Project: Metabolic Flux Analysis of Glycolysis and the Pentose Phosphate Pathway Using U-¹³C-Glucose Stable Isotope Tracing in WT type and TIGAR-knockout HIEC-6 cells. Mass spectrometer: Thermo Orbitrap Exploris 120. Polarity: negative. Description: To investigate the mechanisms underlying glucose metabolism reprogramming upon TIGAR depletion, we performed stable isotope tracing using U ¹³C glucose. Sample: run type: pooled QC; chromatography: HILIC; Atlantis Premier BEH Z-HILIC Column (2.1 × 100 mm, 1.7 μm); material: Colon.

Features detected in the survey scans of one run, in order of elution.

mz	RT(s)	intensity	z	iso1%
211.0974	24	5.7e4	-	-
345.2434	24	1.6e5	-	-
203.0740	24	1.6e5	-	-
275.1681	24	1.3e5	-	-
283.1375	24	1.2e5	-	-
295.1895	24	9.2e4	-	-
283.1554	24	8.2e4	-	-
181.0870	24	6.7e4	-	-
191.0711	24	6.6e4	-	-
247.1703	25	1.6e5	-	-
309.1534	25	1.3e5	-	-
343.2282	25	9.4e4	-	-
273.1860	25	8.0e4	-	-
279.1265	25	7.2e4	-	-
391.2252	25	4.1e4	-	-
154.0636	25	1.6e5	-	-
169.0870	25	1.6e5	-	-
319.2278	25	1.5e5	-	-
317.2120	25	1.4e5	-	-
283.2277	25	1.3e5	-	-
273.1709	25	1.2e5	-	-
285.1343	25	1.1e5	-	-
349.1444	25	1.0e5	-	-
155.0714	25	8.8e4	-	-
305.1756	25	6.0e4	-	-
307.1904	25	5.7e4	-	-
317.1605	25	5.6e4	-	-
281.2121	25	5.1e4	-	-
339.1806	25	5.0e4	-	-
219.1753	25	4.7e4	-	-
326.2158	25	3.6e4	-	-
179.1441	25	2.5e4	-	-
207.1390	25	2.5e5	1	14
235.1702	25	2.1e5	1	25
255.1965	25	1.9e5	-	-
293.2119	25	1.8e5	1	22
314.2159	25	1.8e5	1	21
277.1809	25	1.7e5	-	-
285.2436	25	1.3e5	-	-
191.1806	25	1.0e5	-	-
